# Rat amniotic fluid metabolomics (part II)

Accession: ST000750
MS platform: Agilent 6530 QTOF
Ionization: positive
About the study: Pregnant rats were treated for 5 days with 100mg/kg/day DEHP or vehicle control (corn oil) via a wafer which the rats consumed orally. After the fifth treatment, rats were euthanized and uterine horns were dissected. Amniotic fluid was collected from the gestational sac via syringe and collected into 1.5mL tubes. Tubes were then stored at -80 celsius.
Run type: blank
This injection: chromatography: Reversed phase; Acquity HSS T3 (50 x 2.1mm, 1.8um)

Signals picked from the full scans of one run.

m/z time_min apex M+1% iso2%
137.536 5.87 9.5e3 - -
217.071 5.87 6.1e3 15 -
138.065 5.87 5.0e3 - -
234.576 5.87 4.1e3 - -
320.066 5.88 4.4e3 - -
319.138 5.90 6.5e3 - -
300.202 6.00 4.3e3 - -
283.176 6.01 1.1e4 19 -
161.066 6.01 9.2e3 12 -
367.129 6.01 4.9e3 - -
323.699 6.01 3.9e3 37 -
375.703 6.06 1.1e4 - -
500.268 6.06 1.6e4 78 -
375.453 6.06 1.3e4 27 -
375.952 6.06 4.3e3 - -
245.187 6.08 2.4e4 13 -
378.209 6.09 1.4e4 44 -
195.094 6.11 3.6e3 - -
129.984 6.14 3.9e3 - -
319.166 6.15 4.7e3 24 -
559.311 6.17 5.4e3 28 -
263.141 6.17 1.4e4 19 -
407.194 6.17 1.3e4 25 6
196.063 6.21 8.1e3 15 -
391.712 6.21 4.0e3 52 -
415.196 6.26 6.2e3 43 -
194.119 6.27 5.2e3 - -
114.128 6.32 1.2e4 11 -
319.182 6.36 4.5e3 48 -
385.127 6.36 4.3e3 21 -
171.099 6.37 5.7e3 17 -
255.657 6.38 1.5e4 30 -
375.190 6.38 4.3e3 62 -
421.257 6.39 1.0e4 29 -
274.630 6.39 7.1e3 32 -
90.056 6.42 1.5e4 6 -
318.146 6.43 1.2e4 32 -
597.335 6.43 1.2e4 32 7
508.288 6.43 1.1e4 31 -
290.166 6.43 5.3e3 29 -
211.131 6.55 5.0e3 - -
668.374 6.57 1.7e4 36 10
353.665 6.57 1.6e4 39 -
236.113 6.57 9.3e3 28 -
369.133 6.59 4.7e3 26 -
401.186 6.60 1.2e4 47 -
779.381 6.60 9.4e3 47 15
266.122 6.60 6.1e3 30 -
369.130 6.60 4.4e3 28 -
398.177 6.61 6.5e3 53 -
390.194 6.62 1.2e4 - -
139.112 6.62 6.3e3 - -
259.087 6.62 3.6e3 - -
265.788 6.62 1.2e4 - -
742.352 6.63 7.4e3 42 12
220.133 6.64 6.1e3 - -
340.199 6.65 5.1e3 63 -
254.116 6.72 3.6e3 - -
143.997 6.74 3.6e3 - -
366.207 6.78 2.1e4 36 -
381.699 6.80 4.2e3 44 -
198.053 6.81 4.1e3 - -
377.143 6.84 7.5e3 - -
255.128 6.87 7.8e3 19 -
264.196 6.90 1.4e4 18 4
396.893 6.92 5.9e3 58 -
363.164 6.93 1.3e4 17 -
500.594 6.94 5.3e3 85 -
385.246 6.98 5.2e3 20 -
378.212 7.00 1.1e4 74 -
260.186 7.02 2.6e4 16 3
528.793 7.03 1.1e4 55 -
327.202 7.04 2.4e4 19 4
344.229 7.04 1.7e4 15 -
183.079 7.04 9.4e3 19 -
365.152 7.04 4.5e3 - -
297.138 7.06 4.9e3 30 -
260.010 7.14 4.8e3 - -
332.666 7.15 7.2e3 35 -
196.095 7.16 4.4e3 - -
279.171 7.22 5.9e3 - -
500.593 7.22 4.2e3 83 -
215.126 7.28 7.2e3 14 -
584.809 7.32 1.1e4 65 -
211.131 7.36 4.2e3 - -
283.008 7.37 1.1e4 15 100
206.082 7.38 1.4e4 - -
228.064 7.39 8.0e3 22 -
501.251 7.40 1.3e4 77 -
143.032 7.40 5.8e3 - -
283.133 7.41 1.0e4 25 -
329.139 7.41 8.8e3 21 -
182.565 7.41 8.0e3 10 -
203.079 7.41 3.7e3 27 -
311.129 7.41 3.6e3 28 -
533.285 7.42 5.0e3 74 -
355.859 7.43 2.6e4 68 -
447.586 7.44 3.7e3 - -
375.517 7.46 1.5e4 66 -
215.126 7.47 4.0e3 - -
538.786 7.59 1.4e4 66 -
549.776 7.59 7.2e3 63 -
353.523 7.59 6.4e3 62 -
447.251 7.59 5.3e3 70 -
167.103 7.59 3.7e3 - -
147.058 7.63 7.7e3 10 -
264.196 7.63 5.4e3 17 -
143.998 7.65 3.9e3 - -
211.144 7.67 9.4e3 14 -
362.243 7.69 4.6e3 31 -
221.079 7.72 5.4e3 - -
178.086 7.75 4.5e3 - -
421.170 7.76 6.2e3 21 -
244.138 7.76 4.6e3 31 -
142.967 7.76 4.2e3 - -
334.691 7.77 9.1e3 46 -
407.190 7.85 1.7e4 19 4
419.954 7.87 9.2e3 - -
419.704 7.88 9.4e3 62 -
211.144 7.88 9.1e3 15 -
268.191 7.91 6.5e3 21 -
239.094 7.92 4.7e3 - -
450.743 7.92 5.2e3 46 -
431.743 7.93 3.9e3 43 -
238.099 7.94 1.1e4 - -
388.254 7.95 2.3e4 20 -
205.091 7.95 1.6e4 18 -
304.213 7.95 9.4e3 22 -
409.178 7.95 6.1e3 21 -
143.998 8.02 4.0e3 - -
196.131 8.03 2.2e4 11 -
174.149 8.03 7.0e3 13 -
156.138 8.03 6.1e3 - -
613.268 8.04 3.6e3 34 -
169.120 8.06 5.1e3 - -
622.054 8.08 5.4e3 43 -
621.805 8.08 4.6e3 28 -
211.144 8.10 7.1e3 16 -
260.679 8.12 2.0e4 32 -
506.278 8.17 9.8e3 14 -
506.030 8.17 6.5e3 73 -
321.673 8.17 1.9e4 41 -
366.843 8.17 1.4e4 71 -
419.241 8.17 1.0e4 28 6
210.125 8.17 6.5e3 29 -
253.641 8.17 6.3e3 14 -
552.769 8.18 6.5e3 57 -
378.540 8.21 1.2e4 73 -
218.014 8.21 6.3e3 - -
488.763 8.26 4.5e3 64 -
307.112 8.27 3.8e3 17 -
197.079 8.27 3.8e3 - -
129.981 8.31 4.6e3 - -
264.085 8.33 6.8e3 18 -
352.167 8.34 8.0e3 24 -
374.848 8.34 7.6e3 63 -
285.135 8.34 5.1e3 - -
568.761 8.35 1.7e4 55 -
571.769 8.35 1.5e4 61 -
360.858 8.35 1.2e4 54 -
284.885 8.35 8.7e3 22 -
384.499 8.35 8.5e3 104 -
582.762 8.35 5.7e3 60 -
579.753 8.35 4.8e3 72 -
392.159 8.35 4.2e3 63 -
569.762 8.36 4.4e3 - -
130.065 8.40 1.0e4 12 -
198.053 8.40 7.5e3 17 -
128.026 8.41 1.3e4 10 -
260.024 8.41 5.1e3 - -
107.513 8.42 7.0e3 - -
313.155 8.44 5.8e3 20 -
318.182 8.45 5.2e3 25 -
544.192 8.47 4.8e3 40 -
204.561 8.48 4.5e3 - -
183.067 8.49 1.9e4 17 -
271.081 8.49 5.8e3 19 -
169.575 8.49 5.2e3 - -
213.566 8.50 1.4e4 - -
335.124 8.50 5.7e3 37 -
467.151 8.50 4.0e3 - -
732.239 8.50 3.8e3 - -
203.079 8.51 1.9e4 - -
885.333 8.51 1.1e4 102 -
299.165 8.51 9.2e3 24 -
304.123 8.51 7.4e3 40 -
737.254 8.51 6.8e3 49 27
741.243 8.51 6.6e3 91 -
297.149 8.51 5.4e3 26 -
347.151 8.51 5.3e3 24 -
747.209 8.51 4.1e3 46 -
237.127 8.51 3.8e3 - -
265.123 8.52 1.5e4 24 -
234.580 8.52 1.1e4 - -
714.260 8.52 6.7e3 46 -
773.232 8.52 6.0e3 45 47
473.115 8.52 4.9e3 - -
904.306 8.52 4.7e3 111 -
385.105 8.52 4.4e3 24 -
221.132 8.52 4.0e3 - -
777.242 8.52 3.9e3 - -
301.144 8.53 5.7e3 28 -
191.570 8.53 5.3e3 - -
162.053 8.53 3.9e3 - -
431.102 8.53 2.2e4 26 -
212.084 8.53 1.5e4 31 -
427.091 8.53 1.1e4 25 37
731.238 8.53 7.7e3 - -
190.088 8.53 6.7e3 - -
203.580 8.53 5.2e3 - -
214.069 8.53 4.1e3 27 -
480.213 8.54 4.7e3 - -
355.686 8.55 4.0e3 46 -
304.212 8.56 1.1e4 21 -
465.197 8.57 5.0e3 26 -
318.052 8.58 2.4e4 14 6
492.280 8.58 7.3e3 54 -
347.090 8.59 5.0e3 - -
632.335 8.60 6.4e3 64 -
296.071 8.60 5.4e3 - -
643.327 8.60 4.9e3 66 -
632.834 8.60 4.5e3 44 -
451.216 8.66 1.5e4 21 6
129.982 8.70 4.5e3 - -
432.282 8.75 2.4e4 20 5
227.106 8.75 1.4e4 22 -
499.210 8.76 3.7e3 22 9
527.780 8.79 9.6e3 - -
703.037 8.79 4.3e3 127 -
527.529 8.80 8.0e3 81 -
703.369 8.81 5.5e3 - -
531.757 8.84 1.4e4 60 -
205.568 8.92 7.7e3 31 -
183.573 8.92 5.9e3 29 -
235.088 8.93 2.0e4 26 -
285.149 8.93 1.2e4 21 -
371.148 8.93 1.0e4 22 -
433.118 8.93 7.2e3 27 6
241.159 8.93 5.6e3 22 -
204.087 8.93 5.0e3 - -
226.083 8.94 6.0e3 36 -
517.750 8.95 4.4e3 62 -
184.992 8.98 3.7e3 - -
455.736 9.01 1.6e4 30 -
143.998 9.03 4.3e3 - -
456.589 9.09 5.1e3 86 -
373.123 9.10 1.7e4 22 -
143.998 9.13 4.0e3 - -
411.719 9.14 1.2e4 56 -
507.236 9.17 5.1e3 76 -
743.394 9.20 1.1e4 47 12
372.200 9.20 8.0e3 34 -
391.174 9.20 6.8e3 47 -
643.331 9.22 9.4e3 80 -
525.551 9.23 1.6e4 84 -
520.229 9.23 1.3e4 75 -
394.415 9.23 7.9e3 39 -
512.901 9.23 7.5e3 73 -
779.838 9.23 3.7e3 79 -
394.666 9.23 6.2e3 - -
509.220 9.29 3.9e3 30 -
221.080 9.33 5.3e3 - -
181.086 9.33 4.7e3 - -
366.192 9.33 4.1e3 35 -
712.404 9.34 5.1e3 96 -
495.242 9.38 1.3e4 25 7
489.257 9.40 6.2e3 66 -
481.760 9.41 1.9e4 10 -
538.779 9.42 7.1e3 7 -
538.528 9.42 6.3e3 81 -
333.824 9.42 6.2e3 56 -
922.010 9.44 1.5e4 23 5
143.032 9.45 8.8e3 - -
459.281 9.47 2.4e4 24 5
476.307 9.47 1.8e4 25 -
578.545 9.47 1.5e4 35 -
249.118 9.47 1.2e4 25 -
578.296 9.47 1.1e4 84 -
463.039 9.48 4.2e3 - -
372.159 9.49 8.3e3 26 30
501.871 9.52 5.2e3 81 -
184.993 9.52 3.9e3 - -
733.330 9.53 1.1e4 78 -
143.996 9.54 4.0e3 - -
122.054 9.63 4.3e3 - -
460.735 9.63 1.8e4 56 -
873.876 9.68 5.7e3 88 -
242.131 9.76 1.3e4 15 32
498.725 9.81 7.4e3 58 -
143.997 9.81 4.4e3 - -
286.202 9.84 2.8e4 16 -
211.131 9.86 1.9e4 13 -
554.284 9.86 1.2e4 62 -
471.735 9.87 5.0e3 50 -
471.739 9.88 4.7e3 53 -
514.027 9.91 7.1e3 - -
513.777 9.93 6.3e3 74 -
159.537 9.94 1.2e4 21 -
139.024 9.94 1.0e4 - -
277.038 9.94 4.1e3 20 -
341.055 9.95 4.6e3 - -
510.767 9.96 5.7e3 67 -
651.005 9.98 7.5e3 107 -
475.327 9.98 6.3e3 30 -
241.117 9.99 8.3e3 11 8
199.096 10.00 3.7e3 - -
539.269 10.03 8.1e3 30 9
185.115 10.05 1.9e4 11 -
422.193 10.06 1.1e4 116 -
412.543 10.06 8.5e3 75 -
625.303 10.07 2.1e4 69 -
362.676 10.07 1.7e4 43 -
628.312 10.07 1.6e4 71 -
488.320 10.07 1.3e4 26 -
244.664 10.07 1.2e4 33 -
462.733 10.07 8.1e3 51 -
406.202 10.07 6.9e3 - -
636.294 10.07 6.9e3 63 -
353.669 10.07 6.4e3 - -
639.303 10.07 6.1e3 75 -
429.854 10.07 6.0e3 62 -
632.787 10.07 4.6e3 105 -
401.288 10.07 4.6e3 - -
724.342 10.07 3.8e3 40 -
288.205 10.08 7.3e3 - -
520.333 10.11 1.1e4 29 -
503.307 10.12 1.8e4 26 7
271.131 10.12 8.6e3 23 -
205.084 10.16 6.7e3 17 -
278.213 10.18 6.0e3 - -
315.144 10.20 4.5e3 - -
486.743 10.20 4.4e3 - -
123.057 10.22 4.5e3 - -
207.159 10.23 9.7e3 16 -
314.810 10.23 8.9e3 - -
131.107 10.23 4.3e3 - -
486.493 10.23 3.8e3 72 -
463.729 10.23 1.4e4 54 -
291.113 10.23 6.8e3 14 -
485.710 10.26 4.5e3 - -
474.719 10.28 1.3e4 53 -
132.102 10.28 5.5e3 - -
482.728 10.29 2.3e4 43 -
490.711 10.29 1.2e4 55 -
942.468 10.29 7.1e3 47 18
406.191 10.29 4.8e3 64 -
462.732 10.29 4.3e3 65 -
498.195 10.29 3.7e3 81 -
521.260 10.35 4.0e3 - -
521.510 10.36 3.8e3 - -
291.112 10.37 4.9e3 - -
131.106 10.37 4.7e3 - -
207.159 10.38 8.1e3 - -
130.065 10.41 8.6e3 18 -
189.079 10.41 5.1e3 - -
172.076 10.42 3.9e3 - -
135.036 10.43 3.9e3 - -
228.037 10.43 3.8e3 - -
606.826 10.48 1.0e4 37 -
606.575 10.48 6.8e3 88 -
286.202 10.48 3.9e3 22 -
184.993 10.48 3.7e3 - -
629.569 10.51 7.3e3 48 -
629.820 10.51 6.3e3 - -
503.856 10.51 5.4e3 - -
504.057 10.51 3.8e3 - -
503.657 10.51 3.7e3 - -
607.812 10.52 1.0e4 42 -
607.562 10.52 8.5e3 84 -
629.318 10.52 5.0e3 32 -
486.450 10.53 7.0e3 - -
237.104 10.53 5.7e3 20 -
486.249 10.53 4.9e3 12 -
486.650 10.53 4.9e3 - -
255.114 10.53 4.6e3 - -
293.071 10.53 4.0e3 - -
362.089 10.53 1.5e4 - -
583.294 10.61 4.5e3 23 -
467.252 10.62 6.3e3 52 -
233.079 10.64 2.7e4 15 -
404.556 10.64 4.6e3 70 -
285.096 10.67 9.4e3 15 -
211.130 10.68 5.6e3 14 -
327.138 10.68 4.2e3 22 -
296.153 10.69 1.4e4 31 -
564.360 10.69 5.8e3 35 -
293.144 10.69 5.7e3 37 -
247.095 10.69 3.9e3 - -
547.333 10.70 9.8e3 24 8
776.835 10.71 4.7e3 83 -
506.755 10.73 5.3e3 36 -
506.505 10.73 4.7e3 74 -
211.095 10.77 1.5e4 14 -
171.101 10.77 4.8e3 17 -
134.547 10.77 4.4e3 - -
171.103 10.78 5.1e3 16 -
312.218 10.78 1.0e4 19 -
453.706 10.83 8.0e3 53 -
906.405 10.83 3.7e3 57 27
275.081 10.88 4.2e3 18 -
